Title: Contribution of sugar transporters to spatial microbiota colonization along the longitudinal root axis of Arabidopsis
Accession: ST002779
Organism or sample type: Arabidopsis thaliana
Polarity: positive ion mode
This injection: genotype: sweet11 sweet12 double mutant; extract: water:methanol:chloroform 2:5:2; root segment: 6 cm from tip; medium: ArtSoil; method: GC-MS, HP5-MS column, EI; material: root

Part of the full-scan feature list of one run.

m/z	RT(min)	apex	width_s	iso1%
189.0	13.69	2.8e3	3	-
220.0	13.69	1.3e3	3	-
94.9	13.69	1.3e3	3	-
257.1	13.69	8.4e3	2	24
188.1	13.70	6.5e3	2	-
114.0	13.70	1.5e3	2	-
97.0	13.70	1.8e3	6	-
299.0	13.70	3.4e3	3	-
146.1	13.73	2.5e3	10	-
174.0	13.73	1.8e3	4	-
205.1	13.74	2.7e3	3	-
277.1	13.74	2.0e3	2	-
276.0	13.74	1.6e3	2	-
292.1	13.75	1.0e4	2	-
293.1	13.75	3.8e3	2	-
307.1	13.75	3.0e3	2	23
305.1	13.75	2.5e3	2	26
333.1	13.75	2.2e3	2	20
294.1	13.75	2.2e3	2	-
204.0	13.80	2.2e3	2	-
214.1	13.82	5.5e3	2	-
121.0	13.82	5.0e3	2	16
120.0	13.82	4.3e3	2	-
93.0	13.82	2.0e3	3	-
91.0	13.83	2.4e3	3	-
65.0	13.83	1.3e3	2	-
116.0	13.83	1.7e3	3	-
219.0	13.84	1.4e3	3	-
259.0	13.84	1.3e3	2	-
218.0	13.84	2.1e3	2	-
115.0	13.84	2.1e3	3	-
244.1	13.84	7.4e3	2	25
128.0	13.84	6.4e3	2	-
258.1	13.84	3.6e3	2	-
129.0	13.84	3.1e3	3	-
172.0	13.84	2.4e3	2	-
186.0	13.84	1.3e3	2	-
302.1	13.85	2.0e3	3	-
392.1	13.85	2.8e3	2	40
204.1	13.87	8.5e3	2	23
155.0	13.88	3.0e3	3	-
221.0	13.88	2.9e3	2	24
156.0	13.88	2.2e3	3	-
355.0	13.89	2.9e3	2	32
340.9	13.89	2.0e3	2	34
430.1	13.89	1.9e3	2	-
431.0	13.89	1.5e3	2	32
429.1	13.89	3.9e3	2	-
281.0	13.89	1.7e3	3	-
118.0	13.91	2.2e3	3	-
224.1	13.91	1.4e3	2	-
299.0	13.92	2.5e3	2	-
357.1	13.92	1.4e3	3	-
193.0	13.96	1.9e3	3	-
142.0	13.97	5.1e3	3	-
174.1	13.97	3.6e3	2	-
200.0	13.97	1.3e3	2	-
256.1	13.99	3.2e3	2	-
157.0	13.99	4.7e3	2	20
70.0	13.99	1.5e3	3	-
333.1	14.00	4.3e3	2	-
292.1	14.00	2.3e3	2	-
117.0	14.00	5.5e3	4	-
171.0	14.00	2.2e3	3	-
331.0	14.00	1.8e3	3	-
141.0	14.00	1.6e3	4	-
168.9	14.00	1.4e3	3	-
67.0	14.01	4.2e3	2	-
72.1	14.01	3.8e3	3	-
201.0	14.01	1.8e3	2	-
133.0	14.01	9.7e3	3	-
129.0	14.01	9.5e3	2	-
221.1	14.01	8.6e3	2	25
231.1	14.01	6.6e3	2	26
143.0	14.01	4.4e3	2	-
319.1	14.01	4.3e3	2	28
115.0	14.01	3.7e3	2	-
229.1	14.01	3.0e3	2	-
301.0	14.01	2.9e3	2	-
189.0	14.01	2.8e3	4	-
215.1	14.01	2.8e3	2	-
116.0	14.01	2.2e3	4	-
99.0	14.01	2.1e3	3	-
163.0	14.01	1.9e3	2	20
190.0	14.01	1.9e3	2	-
219.0	14.01	1.9e3	4	-
334.1	14.01	1.9e3	2	-
119.0	14.01	1.8e3	3	-
111.0	14.01	1.8e3	2	-
135.0	14.01	1.8e3	3	-
97.0	14.01	1.6e3	3	-
230.0	14.01	1.4e3	2	-
304.0	14.01	1.4e3	2	-
217.1	14.01	7.6e3	4	-
285.0	14.01	4.7e3	2	32
185.0	14.01	4.0e3	2	-
303.1	14.01	3.6e3	2	-
184.0	14.01	3.0e3	3	-
245.1	14.01	2.7e3	2	-
71.0	14.01	1.7e3	3	-
138.9	14.01	1.3e3	2	-
85.0	14.02	1.4e3	4	-
110.0	14.07	1.8e3	4	-
160.0	14.07	2.2e3	2	-
258.2	14.08	8.1e3	2	28
132.0	14.08	7.1e3	2	-
84.0	14.08	1.6e3	5	-
129.0	14.08	7.7e3	2	-
145.0	14.08	4.2e3	2	-
257.1	14.08	1.5e3	2	-
201.0	14.09	1.8e3	3	-
95.0	14.09	1.3e3	3	-
204.0	14.09	3.0e3	3	-
331.1	14.09	1.6e3	2	-
230.0	14.09	1.5e3	2	-
191.0	14.10	4.5e3	3	-
91.0	14.10	2.0e3	4	-
96.0	14.10	1.5e3	5	-
194.0	14.11	3.8e3	2	-
189.0	14.11	2.2e3	6	-
192.0	14.11	1.6e3	3	-
231.0	14.11	1.5e3	3	-
224.1	14.11	1.1e4	2	19
209.1	14.11	1.0e4	2	22
179.1	14.11	3.2e3	3	-
119.0	14.11	3.1e3	3	-
115.0	14.11	2.4e3	3	-
178.0	14.11	1.9e3	2	-
193.0	14.11	2.1e3	3	-
254.1	14.11	1.5e3	2	-
293.1	14.12	1.9e3	2	-
292.1	14.12	5.4e3	2	-
333.1	14.12	5.2e3	2	32
305.1	14.12	2.4e3	3	-
219.1	14.12	2.4e3	3	-
85.0	14.18	1.8e3	3	-
71.1	14.19	1.8e3	3	-
99.0	14.19	1.3e3	3	-
174.0	14.20	2.5e3	2	-
316.1	14.20	2.8e3	2	26
379.1	14.26	1.7e3	2	-
119.0	14.28	2.0e3	3	-
150.0	14.28	1.8e3	3	-
135.0	14.28	1.7e3	6	-
191.0	14.28	5.2e3	4	-
244.1	14.28	2.2e3	2	-
118.0	14.28	2.1e3	3	-
226.0	14.28	1.7e3	2	-
103.0	14.28	9.6e3	2	-
217.1	14.28	9.5e3	4	-
117.0	14.28	9.3e3	2	-
89.0	14.28	9.3e3	2	14
101.0	14.28	5.8e3	2	-
189.0	14.28	5.3e3	3	-
172.1	14.28	4.9e3	2	-
205.1	14.28	4.0e3	3	-
156.0	14.28	3.5e3	2	-
163.0	14.28	2.9e3	2	-
230.0	14.28	2.7e3	2	-
113.0	14.28	2.3e3	2	-
248.0	14.28	2.1e3	2	-
332.0	14.28	2.1e3	2	-
406.1	14.28	1.9e3	1	29
102.0	14.28	1.9e3	3	-
190.0	14.28	1.9e3	3	-
234.0	14.28	1.8e3	2	-
233.0	14.28	1.8e3	2	-
422.1	14.28	1.6e3	2	33
128.0	14.28	1.6e3	4	-
144.0	14.28	1.6e3	2	-
229.0	14.28	1.6e3	2	-
99.0	14.28	1.6e3	3	-
256.0	14.28	1.5e3	3	-
104.0	14.28	1.5e3	4	-
231.1	14.29	9.3e3	2	-
143.0	14.29	7.5e3	2	-
247.1	14.29	5.8e3	2	-
204.0	14.29	4.9e3	3	-
176.0	14.29	4.8e3	2	-
116.0	14.29	4.8e3	3	-
72.1	14.29	4.2e3	3	-
232.0	14.29	3.4e3	2	-
264.1	14.29	3.3e3	2	-
257.1	14.29	3.0e3	3	-
288.1	14.29	3.0e3	2	-
214.0	14.29	2.9e3	2	-
258.0	14.29	2.6e3	2	-
188.1	14.29	2.5e3	3	-
203.0	14.29	2.0e3	3	-
105.0	14.29	1.9e3	3	-
228.0	14.29	1.9e3	2	-
200.0	14.29	1.8e3	2	-
145.0	14.29	1.8e3	2	-
83.0	14.29	1.8e3	6	-
216.0	14.29	1.8e3	2	-
168.9	14.29	1.5e3	2	-
289.1	14.29	1.4e3	1	-
171.0	14.29	1.4e3	3	-
261.0	14.29	1.3e3	2	-
218.0	14.29	4.0e3	4	-
215.0	14.29	2.2e3	2	-
272.0	14.29	2.0e3	2	-
259.0	14.29	1.6e3	3	-
304.0	14.29	1.3e3	2	-
285.0	14.29	1.3e3	2	-
333.1	14.32	1.4e3	4	-
227.0	14.32	1.7e3	2	-
211.0	14.33	3.9e3	1	15
275.0	14.33	1.4e3	2	-
243.1	14.35	2.8e3	7	-
271.0	14.35	1.8e3	7	-
347.1	14.35	1.8e3	2	34
335.1	14.35	5.3e3	4	33
219.0	14.35	2.8e3	9	-
345.1	14.35	1.3e3	3	-
279.1	14.36	3.5e3	2	32
192.0	14.37	2.0e3	2	-
281.0	14.38	3.5e3	2	-
175.0	14.38	2.5e3	2	-
221.1	14.39	9.8e3	2	22
295.1	14.39	3.6e3	2	33
242.0	14.39	2.1e3	2	-
369.1	14.39	2.1e3	1	-
208.0	14.39	1.6e3	3	-
159.0	14.39	1.6e3	2	-
282.0	14.39	1.3e3	2	-
345.1	14.39	1.5e3	3	-
307.1	14.40	1.4e3	2	-
130.0	14.44	7.6e3	3	-
102.0	14.44	1.6e3	2	-
170.0	14.44	1.4e3	2	-
156.0	14.44	2.7e3	2	-
155.0	14.44	2.2e3	3	-
172.0	14.44	1.7e3	2	-
185.9	14.44	1.5e3	2	-
227.1	14.44	4.0e3	2	-
84.0	14.44	2.7e3	2	-
202.0	14.44	2.0e3	2	-
187.0	14.44	1.5e3	2	-
241.0	14.46	1.5e3	2	-
110.0	14.47	1.9e3	2	-
85.1	14.48	3.7e3	3	-
179.0	14.48	1.9e3	2	-
361.1	14.48	1.8e3	2	40
71.1	14.48	4.3e3	2	-
99.1	14.48	2.2e3	2	-
97.0	14.48	1.4e3	3	-
231.0	14.50	2.3e3	2	-
245.1	14.50	6.3e3	2	-
246.0	14.50	2.9e3	2	-
247.0	14.50	1.5e3	4	-
288.0	14.51	1.6e3	2	-
258.0	14.51	1.4e3	3	-
364.1	14.53	1.7e3	2	-
242.0	14.53	1.6e3	2	-
277.1	14.54	2.4e3	2	-
293.1	14.58	4.6e3	2	-
163.0	14.58	1.8e3	3	-
365.1	14.58	5.3e3	2	34
301.1	14.58	2.5e3	2	-
345.0	14.58	2.4e3	2	-
294.1	14.58	2.1e3	2	-
177.0	14.58	1.6e3	2	-
305.1	14.59	1.0e4	2	-
220.1	14.59	8.3e3	2	-
221.1	14.59	4.4e3	2	27
306.1	14.59	4.2e3	2	-
435.2	14.59	3.9e3	2	33
375.1	14.59	2.3e3	2	32
291.1	14.59	2.1e3	2	-
271.0	14.59	2.0e3	2	-
233.0	14.59	1.7e3	3	-
273.1	14.59	1.7e3	2	-
191.0	14.59	8.5e3	2	19
143.0	14.59	6.3e3	2	-
229.0	14.59	5.5e3	2	-
260.1	14.59	5.3e3	2	-
89.0	14.59	3.8e3	3	-
141.0	14.59	2.7e3	2	-
142.0	14.59	2.7e3	3	-
155.0	14.59	2.6e3	2	-
85.0	14.59	2.6e3	3	-
361.1	14.59	2.3e3	2	31
145.0	14.59	2.1e3	2	-
161.0	14.59	2.1e3	2	-
150.0	14.59	1.9e3	2	-
119.0	14.59	1.8e3	2	-
299.1	14.59	1.7e3	2	-
116.0	14.59	1.0e4	2	-
101.0	14.59	9.2e3	2	-
99.0	14.59	9.2e3	2	-
159.0	14.59	8.3e3	2	-
102.0	14.59	6.9e3	2	-
158.0	14.59	6.3e3	2	-
318.1	14.59	6.3e3	2	-
288.1	14.59	5.1e3	2	-
335.1	14.59	4.9e3	2	35
86.0	14.59	4.6e3	2	-
215.1	14.59	4.5e3	2	-
230.0	14.59	4.4e3	2	-
302.1	14.59	4.1e3	2	-
257.1	14.59	4.0e3	2	-
231.0	14.59	3.9e3	2	-
70.0	14.59	3.3e3	2	-
303.1	14.59	3.2e3	2	-
169.0	14.59	2.9e3	2	-
198.0	14.59	2.7e3	2	-
213.0	14.59	2.1e3	2	-
113.0	14.59	2.1e3	3	-
87.0	14.59	1.9e3	2	-
232.0	14.59	1.9e3	2	-
214.0	14.59	1.9e3	2	-
197.0	14.59	1.8e3	2	-
341.1	14.59	1.7e3	2	-
227.0	14.59	1.6e3	2	-
304.1	14.59	1.5e3	2	-
176.0	14.59	1.4e3	2	-
272.0	14.59	1.3e3	2	-
132.0	14.60	9.1e3	2	-
259.1	14.60	7.9e3	2	-
203.0	14.60	6.5e3	2	-
246.1	14.60	6.5e3	2	-
115.0	14.60	6.3e3	2	-
242.1	14.60	6.0e3	2	-
186.1	14.60	5.3e3	2	-
315.1	14.60	4.8e3	2	-
175.0	14.60	4.3e3	2	-
84.0	14.60	3.9e3	2	-
329.1	14.60	3.9e3	2	-
200.0	14.60	3.6e3	2	-
314.1	14.60	3.5e3	2	-
216.1	14.60	3.3e3	2	-
308.1	14.60	3.0e3	3	-
199.0	14.60	2.8e3	2	-
160.0	14.60	2.7e3	2	-
144.0	14.60	2.6e3	2	-
135.0	14.60	2.5e3	2	-
114.0	14.60	2.5e3	2	-
285.1	14.60	2.5e3	2	-
289.1	14.60	2.3e3	2	-
228.0	14.60	2.3e3	2	-
118.0	14.60	2.0e3	3	-
185.0	14.60	1.8e3	2	-
269.0	14.60	1.7e3	2	-
256.0	14.60	1.6e3	2	-
156.0	14.60	2.0e3	2	-
241.0	14.60	1.8e3	2	-
128.0	14.60	1.7e3	2	-
170.0	14.60	1.7e3	2	-
286.0	14.60	1.4e3	2	-
307.1	14.61	1.0e4	3	-
309.1	14.61	2.1e3	2	-
364.1	14.61	1.6e3	2	-
405.1	14.63	1.4e3	2	-
520.3	14.64	6.5e3	2	37
403.2	14.64	4.7e3	3	38
503.2	14.64	4.5e3	2	47
160.0	14.65	2.3e3	2	-
299.1	14.66	2.0e3	2	-
236.0	14.67	2.1e3	2	-
361.1	14.69	1.7e3	3	-
435.1	14.69	1.5e3	3	45
81.0	14.69	1.6e3	2	-
289.0	14.70	1.3e3	3	-
297.1	14.70	1.3e3	2	26
295.1	14.70	9.6e3	2	-
169.0	14.70	5.0e3	2	-
271.1	14.70	2.5e3	3	-
178.0	14.70	2.5e3	2	-
185.0	14.70	1.9e3	2	-
369.1	14.70	1.3e3	2	33
146.1	14.70	7.0e3	3	-
377.1	14.70	5.9e3	2	31
290.1	14.70	4.5e3	2	-
296.0	14.70	3.3e3	2	-
287.0	14.70	2.7e3	2	-
255.0	14.70	1.4e3	2	-
317.1	14.70	2.5e3	3	-
110.0	14.74	1.7e3	2	-
111.0	14.74	2.2e3	2	-
180.0	14.74	1.9e3	2	-
555.3	14.74	1.6e3	2	-
405.1	14.74	1.4e3	2	-
215.1	14.75	1.0e4	2	-
279.1	14.75	7.5e3	2	29
302.1	14.75	7.5e3	2	-
270.1	14.75	6.8e3	2	-
66.0	14.75	4.3e3	10	-
432.2	14.75	3.5e3	2	-
70.0	14.75	3.4e3	2	-
241.1	14.75	2.6e3	3	-
342.1	14.75	2.6e3	2	-
433.2	14.75	2.6e3	2	-
97.0	14.75	2.4e3	3	-
198.0	14.75	2.4e3	2	-
266.0	14.75	2.2e3	2	-
328.1	14.75	2.0e3	2	-
347.1	14.75	1.6e3	3	-
335.1	14.75	1.6e3	2	-
348.1	14.75	1.5e3	2	-
